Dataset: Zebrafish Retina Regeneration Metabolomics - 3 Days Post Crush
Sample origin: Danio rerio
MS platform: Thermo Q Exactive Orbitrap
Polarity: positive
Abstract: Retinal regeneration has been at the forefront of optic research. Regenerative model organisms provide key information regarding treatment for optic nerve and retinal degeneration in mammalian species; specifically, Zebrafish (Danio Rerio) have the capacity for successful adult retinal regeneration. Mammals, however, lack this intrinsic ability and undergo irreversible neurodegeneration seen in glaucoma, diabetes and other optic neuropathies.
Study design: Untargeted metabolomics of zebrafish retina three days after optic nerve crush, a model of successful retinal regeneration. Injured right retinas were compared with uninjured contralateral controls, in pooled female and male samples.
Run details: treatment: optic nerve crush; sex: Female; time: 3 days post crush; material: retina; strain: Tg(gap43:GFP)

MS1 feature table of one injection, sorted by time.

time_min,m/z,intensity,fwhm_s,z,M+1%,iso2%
1.65,214.117,7.4e5,30,-,-,-
1.65,172.106,3.3e5,26,-,-,-
1.70,81.045,1.2e6,8,-,-,-
1.70,120.081,6.2e5,17,-,-,-
1.70,79.003,2.8e5,8,-,-,-
1.70,188.164,2.2e5,16,-,-,-
1.70,188.074,2.0e5,26,-,-,-
1.72,180.088,2.2e6,54,1,8,-
1.72,180.102,2.0e6,15,1,11,-
1.72,272.185,1.9e6,21,-,-,-
1.72,100.076,8.2e5,4,-,-,-
1.72,81.026,5.6e5,6,-,-,-
1.72,79.014,3.4e5,9,-,-,-
1.72,204.123,2.4e5,29,-,-,-
1.72,202.070,1.4e5,16,-,-,-
1.74,122.094,3.2e5,19,-,-,-
1.74,432.280,2.5e5,18,-,-,-
1.74,128.028,1.5e5,17,-,-,-
1.76,401.261,1.8e5,21,-,-,-
1.76,245.099,1.5e5,26,-,-,-
1.79,139.053,5.8e5,19,-,-,-
1.79,208.133,3.5e5,17,-,-,-
1.79,273.189,3.1e5,21,-,-,-
1.81,122.099,2.1e5,3,-,-,-
1.81,476.306,1.8e5,14,-,-,-
1.81,244.227,1.7e5,39,-,-,-
1.81,111.056,1.5e5,40,-,-,-
1.83,195.051,4.1e5,16,-,-,-
1.83,155.081,1.5e5,26,-,-,-
1.84,139.050,4.6e5,28,-,-,-
1.84,136.105,2.1e5,48,-,-,-
1.86,185.082,1.3e6,15,1,12,-
1.86,247.042,7.2e5,40,-,-,-
1.86,443.272,1.9e5,15,-,-,-
1.86,220.061,1.8e5,27,-,-,-
1.88,193.097,9.4e5,9,-,-,-
1.88,116.071,6.9e5,21,-,-,-
1.89,173.081,3.9e5,50,-,-,-
1.89,142.061,2.5e5,35,-,-,-
1.91,324.109,2.4e5,16,-,-,-
1.91,174.058,1.9e5,35,-,-,-
1.91,171.063,1.5e5,18,-,-,-
1.93,198.079,8.6e5,22,1,7,-
1.93,314.088,3.2e5,15,-,-,-
1.93,231.043,2.7e5,13,-,-,-
1.93,149.081,2.4e5,21,-,-,-
1.93,198.160,1.6e5,22,-,-,-
1.95,214.073,1.7e6,10,1,7,27
1.95,192.091,1.3e6,12,-,-,-
1.95,310.147,1.3e6,14,1,11,-
1.95,315.102,7.3e5,10,-,-,-
1.95,293.121,6.5e5,13,-,-,-
1.95,175.077,5.3e5,12,-,-,-
1.95,180.065,4.8e5,4,-,-,-
1.95,158.081,4.7e5,30,-,-,-
1.95,237.051,4.1e5,10,-,-,-
1.95,186.149,4.0e5,17,-,-,-
1.95,314.106,3.4e5,10,-,-,-
1.95,118.067,2.6e5,12,-,-,-
1.95,292.124,2.6e5,13,-,-,-
1.95,127.056,2.3e5,13,-,-,-
1.95,184.169,1.9e5,15,-,-,-
1.95,318.047,1.6e5,12,-,-,-
1.95,423.274,1.5e5,26,-,-,-
1.96,209.118,1.2e6,13,1,8,33
1.96,157.067,7.7e5,12,-,-,-
1.96,101.041,5.7e5,13,-,-,-
1.96,144.065,5.6e5,35,1,17,32
1.96,151.096,5.5e5,75,-,-,-
1.96,233.080,3.2e5,13,-,-,-
1.96,253.093,3.1e5,24,-,-,-
1.96,150.058,2.9e5,32,-,-,-
1.96,319.043,2.4e5,16,-,-,-
1.96,239.089,2.3e5,39,-,-,-
1.96,245.113,2.2e5,12,-,-,-
1.96,313.091,2.0e5,12,-,-,-
1.96,75.045,1.7e5,13,-,-,-
1.96,156.070,1.6e5,13,-,-,-
1.98,123.964,3.9e5,48,-,-,-
1.98,79.029,3.3e5,10,-,-,-
1.98,79.014,3.2e5,13,-,-,-
1.98,334.159,2.9e5,17,-,-,-
1.98,176.093,2.2e5,14,-,-,-
1.98,79.003,2.0e5,13,-,-,-
2.00,309.151,6.0e5,13,-,-,-
2.00,212.103,1.7e5,21,-,-,-
2.02,193.097,1.8e6,8,1,12,5
2.02,236.110,3.2e5,17,-,-,-
2.02,222.098,2.9e5,32,-,-,-
2.02,122.099,2.5e5,7,-,-,-
2.02,333.134,1.8e5,14,-,-,-
2.02,242.087,1.6e5,41,-,-,-
2.03,118.069,1.9e5,14,-,-,-
2.05,192.069,7.5e5,32,-,-,-
2.05,162.058,3.9e5,12,-,-,-
2.05,338.178,2.1e5,10,-,-,-
2.05,138.122,1.8e5,66,-,-,-
2.05,140.070,1.5e5,19,-,-,-
2.07,193.097,1.5e6,8,-,-,-
2.07,174.149,1.1e6,15,-,-,-
2.07,126.895,5.4e5,27,-,-,-
2.07,124.897,4.9e5,28,-,-,-
2.09,348.210,2.0e6,25,1,23,6
2.09,79.024,2.8e5,8,-,-,-
2.09,79.029,1.8e5,15,-,-,-
2.09,115.076,1.8e5,41,-,-,-
2.09,105.066,1.4e5,18,-,-,-
2.10,289.157,6.5e5,6,-,-,-
2.10,145.985,2.5e5,51,-,-,-
2.10,245.186,1.5e5,25,-,-,-
2.12,287.141,3.6e5,8,-,-,-
2.12,158.044,2.8e5,34,-,-,-
2.12,351.042,2.5e5,13,-,-,-
2.12,353.040,2.3e5,14,-,-,-
2.12,189.039,1.9e5,52,-,-,-
2.14,149.117,4.9e5,29,-,-,-
2.14,271.116,3.1e5,16,-,-,-
2.16,287.157,2.9e5,21,-,-,-
2.16,166.072,1.6e5,4,-,-,-
2.17,289.157,6.1e5,34,-,-,-
2.17,152.107,3.1e5,15,-,-,-
2.17,146.081,3.0e5,35,-,-,-
2.19,338.341,3.6e5,81,-,-,-
2.21,124.087,2.6e6,73,1,8,-
2.21,154.097,9.9e5,15,1,8,-
2.21,172.133,4.7e5,15,1,11,-
2.21,287.142,4.0e5,22,-,-,-
2.21,192.132,3.1e5,39,-,-,-
2.21,360.238,3.1e5,21,-,-,-
2.21,134.081,2.2e5,30,-,-,-
2.21,220.111,2.2e5,13,-,-,-
2.21,204.196,1.6e5,18,-,-,-
2.23,86.097,5.3e5,21,-,-,-
2.24,143.081,2.6e5,40,-,-,-
2.24,116.017,2.4e5,77,-,-,-
2.24,132.066,2.1e5,18,-,-,-
2.26,186.102,4.7e5,17,1,15,-
2.26,115.123,1.5e5,14,-,-,-
2.28,114.055,5.4e5,15,-,-,-
2.28,166.072,5.0e5,7,-,-,-
2.28,184.097,3.2e5,6,-,-,-
2.28,113.060,2.1e5,70,-,-,-
2.30,123.092,5.8e5,67,-,-,-
2.30,220.123,3.3e5,18,-,-,-
2.31,148.095,3.1e5,71,-,-,-
2.31,287.143,2.4e5,15,-,-,-
2.31,281.106,1.5e5,19,-,-,-
2.33,161.107,7.4e5,82,-,-,-
2.33,245.118,4.8e5,15,-,-,-
2.33,220.112,4.6e5,7,-,-,-
2.33,90.055,3.9e5,20,-,-,-
2.33,136.105,2.6e5,15,-,-,-
2.33,104.053,2.4e5,23,-,-,-
2.33,152.138,2.1e5,14,-,-,-
2.33,220.126,1.6e5,17,-,-,-
2.33,124.097,1.4e5,9,-,-,-
2.35,246.114,1.9e6,16,1,12,-
2.35,136.022,1.2e6,16,-,-,-
2.35,136.064,7.2e5,18,-,-,-
2.35,220.123,5.1e5,14,-,-,-
2.35,346.073,2.4e5,17,-,-,-
2.35,236.222,1.7e5,122,-,-,-
2.35,235.137,1.5e5,96,-,-,-
2.37,100.076,2.4e6,46,-,-,-
2.37,164.074,2.2e6,19,1,7,-
2.37,149.117,6.7e5,14,1,11,-
2.37,184.097,5.3e5,14,-,-,-
2.37,324.091,3.8e5,15,-,-,-
2.38,139.050,2.8e6,20,-,-,-
2.38,147.092,2.8e6,99,-,-,-
2.38,202.107,1.6e6,18,1,10,-
2.38,175.123,2.6e5,48,-,-,-
2.38,461.210,2.2e5,15,-,-,-
2.40,178.134,3.1e6,15,1,11,-
2.40,119.086,2.5e6,16,1,10,-
2.40,221.115,3.5e5,17,-,-,-
2.40,228.196,1.6e5,62,-,-,-
2.40,219.113,1.5e5,22,-,-,-
2.42,91.055,9.0e5,16,-,-,-
2.42,149.117,6.2e5,15,-,-,-
2.42,258.074,3.0e5,18,-,-,-
2.42,179.056,1.9e5,27,-,-,-
2.42,101.079,1.8e5,62,-,-,-
2.44,127.123,1.0e6,15,1,6,-
2.44,200.107,2.7e5,13,-,-,-
2.44,98.024,2.6e5,19,-,-,-
2.44,140.053,2.2e5,15,-,-,-
2.44,251.046,2.1e5,55,-,-,-
2.44,151.123,1.6e5,58,-,-,-
2.45,243.103,1.0e6,20,-,-,-
2.45,199.169,6.4e5,155,-,-,-
2.45,268.096,4.3e5,16,-,-,-
2.45,264.082,2.8e5,22,-,-,-
2.45,150.027,1.5e5,94,-,-,-
2.47,236.078,2.0e6,30,1,12,-
2.47,156.138,1.1e6,13,-,-,-
2.47,355.172,9.1e5,18,1,17,-
2.47,202.180,6.4e5,17,-,-,-
2.49,146.980,2.6e6,63,-,-,-
2.49,278.088,1.5e6,29,1,13,-
2.49,345.034,3.9e5,21,-,-,-
2.49,260.020,3.2e5,15,-,-,-
2.49,483.192,2.2e5,13,-,-,-
2.49,297.102,2.0e5,28,-,-,-
2.49,212.143,2.0e5,115,-,-,-
2.49,155.070,1.6e5,63,-,-,-
2.51,106.087,4.8e5,15,-,-,-
2.52,268.096,4.6e5,5,-,-,-
2.52,109.084,4.6e5,86,-,-,-
2.52,136.057,3.6e5,7,-,-,-
2.52,136.105,2.7e5,18,-,-,-
2.52,356.118,2.5e5,17,-,-,-
2.52,292.229,1.8e5,17,-,-,-
2.52,290.086,1.6e5,10,-,-,-
2.52,124.097,1.5e5,10,-,-,-
2.54,163.133,5.3e5,40,-,-,-
2.54,105.954,4.3e5,58,-,-,-
2.54,124.039,1.7e5,22,-,-,-
2.56,103.956,8.6e5,59,-,-,-
2.56,121.966,7.8e5,63,-,-,-
2.56,218.110,7.4e5,232,-,-,-
2.56,219.195,5.4e5,112,-,-,-
2.56,162.102,4.0e5,14,-,-,-
2.56,158.096,2.4e5,45,-,-,-
2.56,239.128,2.3e5,116,-,-,-
2.56,127.061,2.3e5,32,-,-,-
2.56,187.123,1.7e5,13,-,-,-
2.56,152.128,1.5e5,66,-,-,-
2.56,141.959,1.4e5,21,-,-,-
2.58,378.138,3.2e5,7,-,-,-
2.58,316.238,2.5e5,19,-,-,-
2.59,132.102,4.2e5,15,-,-,-
2.59,233.175,2.0e5,74,-,-,-
2.59,160.133,1.8e5,34,-,-,-
2.61,110.035,3.2e5,34,-,-,-
2.61,174.128,1.5e5,58,-,-,-
2.61,117.102,1.5e5,36,-,-,-
2.63,137.059,1.9e6,6,-,-,-
2.63,136.065,6.7e5,6,-,-,-
2.63,119.035,5.2e5,8,-,-,-
2.63,176.118,1.8e5,14,-,-,-
2.65,181.010,3.6e5,10,-,-,-
2.65,287.142,3.0e5,12,-,-,-
2.65,273.097,2.6e5,8,-,-,-
2.66,272.185,4.3e5,15,-,-,-
2.66,210.135,2.0e5,42,-,-,-
2.66,291.216,1.5e5,101,-,-,-
2.66,309.109,1.4e5,13,-,-,-
2.68,156.138,2.8e6,16,1,10,-
2.68,257.113,9.5e5,23,-,-,-
2.68,283.122,5.4e5,22,1,18,-
2.68,135.092,4.1e5,10,-,-,-
2.68,121.086,1.5e5,58,-,-,-
2.70,312.111,2.3e6,31,1,13,-
2.70,172.144,1.1e6,8,1,11,-
2.70,163.133,5.5e5,19,-,-,-
2.70,244.190,4.7e5,15,-,-,-
2.70,242.284,2.5e5,47,-,-,-
2.70,131.107,1.8e5,62,-,-,-
2.71,114.128,8.1e5,22,-,-,-
2.71,184.169,3.9e5,15,-,-,-
2.73,332.331,3.3e5,38,-,-,-
2.73,176.143,2.3e5,40,-,-,-
2.73,226.159,2.2e5,69,-,-,-
2.73,282.156,2.1e5,10,-,-,-
2.73,271.111,1.8e5,18,-,-,-
2.73,179.162,1.7e5,37,-,-,-
2.75,293.104,7.8e5,28,-,-,-
2.75,110.035,6.6e5,6,-,-,-
2.75,137.024,2.9e5,9,-,-,-
2.75,88.113,2.0e5,13,-,-,-
2.75,124.097,1.9e5,32,-,-,-
2.75,189.102,1.5e5,9,-,-,-
2.75,377.233,1.5e5,15,-,-,-
2.75,258.116,1.5e5,23,-,-,-
2.77,170.129,7.3e5,13,-,-,-
2.77,311.114,6.9e5,27,1,14,-
2.77,81.018,5.5e5,15,-,-,-
2.77,270.104,3.9e5,18,-,-,-
2.77,67.030,2.4e5,15,-,-,-
2.77,165.112,2.0e5,114,-,-,-
2.77,406.148,1.7e5,16,-,-,-
2.77,210.185,1.7e5,51,-,-,-
2.78,294.100,2.5e6,31,1,13,-
2.78,165.147,4.5e5,50,-,-,-
2.78,543.186,4.3e5,16,-,-,-
2.78,86.061,4.2e5,10,-,-,-
2.78,174.022,3.5e5,15,-,-,-
2.78,302.196,3.0e5,9,-,-,-
2.78,328.248,2.2e5,17,-,-,-
2.78,430.138,2.0e5,20,-,-,-
2.78,101.108,1.9e5,9,-,-,-
2.78,268.089,1.8e5,17,-,-,-
2.78,109.101,1.7e5,20,-,-,-
2.78,789.528,1.6e5,14,-,-,-
2.80,258.069,5.9e5,12,-,-,-
2.80,136.038,2.7e5,14,-,-,-
2.80,172.152,2.4e5,146,-,-,-
2.80,213.185,2.2e5,55,-,-,-
2.80,129.091,1.6e5,34,-,-,-
2.80,394.107,1.5e5,10,-,-,-
2.80,304.248,1.5e5,29,-,-,-
2.82,73.065,6.0e5,172,-,-,-
2.82,73.029,3.0e5,15,-,-,-
2.82,247.227,2.3e5,70,-,-,-
2.82,131.107,2.0e5,16,-,-,-
2.82,224.201,2.0e5,22,-,-,-
2.82,669.352,1.8e5,9,-,-,-
2.82,357.235,1.6e5,7,2,70,-
2.82,171.113,1.6e5,27,-,-,-
2.84,174.091,3.3e6,9,1,15,-
2.84,191.118,3.1e6,9,1,12,-
2.84,327.156,1.6e6,8,1,20,-
2.84,173.107,1.6e6,9,1,13,-
2.84,178.159,1.2e6,61,-,-,-
2.84,182.104,1.1e6,34,-,-,-
2.84,144.081,8.0e5,10,-,-,-
2.84,137.065,7.9e5,5,-,-,-
2.84,520.159,6.2e5,16,1,26,-
2.84,206.129,4.0e5,9,-,-,-
2.84,67.025,3.7e5,21,-,-,-
2.84,137.025,2.8e5,14,-,-,-
2.84,111.092,2.1e5,20,-,-,-
2.84,127.112,1.9e5,51,-,-,-
2.84,136.875,1.8e5,7,-,-,-
2.84,589.395,1.8e5,16,-,-,-
2.84,166.123,1.5e5,17,-,-,-
2.85,137.029,7.2e5,7,-,-,-
2.85,137.035,6.0e5,7,-,-,-
2.85,309.145,5.4e5,9,1,19,-
2.85,137.060,5.4e5,22,-,-,-
2.85,789.544,2.1e5,13,-,-,-
2.85,87.726,1.4e5,14,-,-,-
2.87,100.076,1.8e6,5,-,-,-
2.87,126.128,6.8e5,27,-,-,-
2.87,348.210,6.7e5,13,1,31,-
2.87,137.059,4.4e5,18,-,-,-
2.87,405.139,3.8e5,19,-,-,-
2.87,178.072,2.2e5,19,-,-,-
2.87,542.190,1.8e5,14,-,-,-
2.87,153.091,1.6e5,76,-,-,-
2.87,390.088,1.5e5,13,-,-,-
2.89,119.035,1.4e6,14,-,-,-
2.89,134.071,1.1e6,17,-,-,-
2.89,268.110,8.8e5,21,-,-,-
2.89,110.035,7.6e5,8,-,-,-
2.89,196.097,4.7e5,8,-,-,-
2.89,285.134,4.0e5,6,-,-,-
2.89,360.362,3.2e5,31,-,-,-
2.89,186.102,3.1e5,12,-,-,-
2.89,134.096,2.5e5,34,-,-,-
2.89,399.246,2.4e5,9,-,-,-
2.89,94.040,2.2e5,8,-,-,-
2.89,223.173,2.0e5,139,-,-,-
2.89,179.137,1.9e5,12,-,-,-
2.89,468.116,1.9e5,13,-,-,-
2.89,322.295,1.8e5,19,-,-,-
2.91,372.077,5.8e5,25,-,-,-
2.91,295.094,4.6e5,12,-,-,-
2.91,519.162,2.1e5,15,-,-,-
2.91,178.035,1.7e5,61,-,-,-
2.91,382.440,1.7e5,36,-,-,-
2.91,102.103,1.4e5,5,-,-,-
2.92,164.143,3.1e6,58,-,-,-
2.92,217.155,4.2e5,13,-,-,-
2.92,273.092,2.8e5,7,-,-,-
2.92,371.081,1.9e5,18,-,-,-
2.92,172.112,1.5e5,38,-,-,-
2.94,137.003,8.5e5,7,-,-,-
2.94,113.035,7.4e5,25,-,-,-
2.94,137.089,5.8e5,14,-,-,-
2.94,144.138,4.3e5,8,-,-,-
2.94,123.094,3.1e5,47,-,-,-
2.94,137.137,2.4e5,10,-,-,-
2.94,275.091,2.3e5,10,-,-,-
2.94,258.953,2.2e5,10,-,-,-
2.94,336.009,2.0e5,16,-,-,-
2.94,136.954,1.9e5,8,-,-,-
2.94,197.209,1.8e5,61,-,-,-
2.94,87.731,1.8e5,15,-,-,-
2.94,137.010,1.7e5,6,-,-,-
2.94,125.096,1.7e5,15,-,-,-
2.94,137.073,1.7e5,9,-,-,-
2.96,137.056,8.8e5,10,-,-,-
2.96,137.065,8.1e5,5,-,-,-
2.96,137.036,7.5e5,12,-,-,-
2.96,337.004,7.3e5,19,-,-,-
2.96,137.030,5.9e5,8,-,-,-
2.96,137.038,5.3e5,26,-,-,-
2.96,216.196,4.3e5,14,-,-,-
2.96,162.128,4.1e5,51,-,-,-
2.96,222.098,3.6e5,15,-,-,-
2.96,67.030,3.5e5,7,-,-,-
2.96,221.153,3.5e5,71,-,-,-
2.96,152.107,1.9e5,10,-,-,-
2.96,153.127,1.9e5,87,-,-,-
2.96,87.729,1.8e5,19,-,-,-
2.96,135.080,1.7e5,25,-,-,-
2.96,137.080,1.6e5,20,-,-,-
2.96,276.261,1.4e5,106,-,-,-
